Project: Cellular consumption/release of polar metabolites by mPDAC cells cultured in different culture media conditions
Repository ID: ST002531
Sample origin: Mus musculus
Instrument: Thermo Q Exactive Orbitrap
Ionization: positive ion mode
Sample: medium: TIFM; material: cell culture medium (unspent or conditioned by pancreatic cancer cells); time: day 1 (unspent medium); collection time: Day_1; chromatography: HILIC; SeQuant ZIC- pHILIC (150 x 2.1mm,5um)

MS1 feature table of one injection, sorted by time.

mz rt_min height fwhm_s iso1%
264.160 12.95 6.4e4 32 -
159.567 12.95 6.4e4 25 -
340.349 12.95 5.6e4 44 -
166.065 12.95 5.3e4 20 -
213.124 12.95 5.2e4 71 -
116.083 12.95 4.8e4 13 -
277.181 12.95 4.5e4 8 -
269.178 12.95 4.0e4 7 -
174.186 12.95 3.8e4 37 -
344.186 12.97 3.0e5 13 -
135.587 12.97 1.4e5 8 -
211.075 12.97 1.4e5 22 -
310.311 12.97 1.2e5 154 -
246.243 12.97 9.3e4 158 -
159.449 12.97 6.2e4 19 -
347.107 12.97 6.0e4 17 -
347.094 12.97 6.0e4 12 -
92.482 12.97 5.5e4 17 -
469.813 12.97 5.4e4 23 -
136.108 12.97 5.2e4 17 -
662.496 12.97 4.9e4 17 -
349.202 12.97 4.8e4 8 -
168.102 12.97 4.8e4 29 -
138.067 12.97 4.7e4 57 -
253.192 12.97 4.6e4 20 -
218.212 12.97 4.5e4 29 -
154.087 12.97 4.4e4 76 -
177.128 12.97 4.3e4 23 -
168.776 12.97 4.2e4 26 -
184.731 12.97 4.1e4 29 -
340.973 12.97 3.7e4 13 -
210.090 12.99 7.1e5 17 9
138.120 12.99 1.9e5 14 -
74.079 12.99 1.8e5 23 -
138.110 12.99 1.5e5 7 -
177.087 12.99 1.1e5 19 -
139.121 12.99 8.3e4 10 -
102.128 12.99 7.8e4 36 -
391.071 12.99 7.7e4 13 -
112.087 12.99 7.6e4 23 -
293.223 12.99 7.1e4 26 -
189.124 12.99 7.0e4 135 -
158.101 12.99 6.7e4 26 -
250.890 12.99 5.8e4 23 -
136.097 12.99 5.8e4 40 -
256.176 12.99 5.4e4 23 -
184.109 12.99 5.3e4 32 -
119.329 12.99 5.1e4 20 -
586.857 12.99 5.0e4 14 -
226.108 12.99 4.7e4 55 -
188.958 12.99 4.3e4 7 -
174.128 12.99 4.3e4 31 -
182.118 12.99 4.2e4 54 -
94.785 12.99 4.1e4 12 -
168.066 12.99 4.0e4 17 -
320.607 12.99 4.0e4 23 -
197.556 12.99 4.0e4 26 -
384.323 13.01 9.2e4 65 -
182.078 13.01 8.9e4 16 -
151.016 13.01 8.0e4 15 -
482.406 13.01 6.8e4 21 -
350.414 13.01 6.5e4 17 -
523.467 13.01 6.1e4 12 -
208.128 13.01 5.9e4 32 -
278.212 13.01 5.3e4 117 -
401.248 13.01 4.2e4 23 -
622.139 13.01 4.0e4 6 -
221.039 13.01 3.9e4 8 -
156.114 13.01 3.8e4 19 -
120.104 13.03 7.6e5 11 -
133.102 13.03 5.8e5 17 -
265.188 13.03 3.9e5 11 -
270.204 13.03 1.5e5 11 -
140.119 13.03 1.5e5 20 -
159.509 13.03 1.3e5 14 -
331.134 13.03 1.3e5 11 -
638.045 13.03 1.1e5 24 -
160.181 13.03 7.8e4 17 -
133.058 13.03 7.6e4 20 -
297.021 13.03 7.2e4 11 -
213.094 13.03 7.1e4 26 -
275.278 13.03 6.2e4 31 -
141.103 13.03 5.7e4 15 -
228.233 13.03 5.5e4 25 -
250.192 13.03 5.4e4 25 -
160.076 13.03 5.3e4 26 -
294.446 13.03 5.1e4 32 -
416.216 13.03 5.1e4 42 -
245.150 13.03 4.9e4 32 -
156.102 13.03 4.9e4 12 -
287.220 13.03 4.6e4 35 -
205.904 13.03 4.5e4 23 -
506.436 13.03 4.4e4 14 -
128.350 13.03 4.4e4 34 -
301.950 13.03 4.3e4 29 -
152.945 13.03 4.2e4 17 -
146.093 13.03 4.1e4 19 -
252.160 13.03 4.0e4 23 -
276.145 13.03 4.0e4 56 -
70.065 13.05 8.4e5 13 6
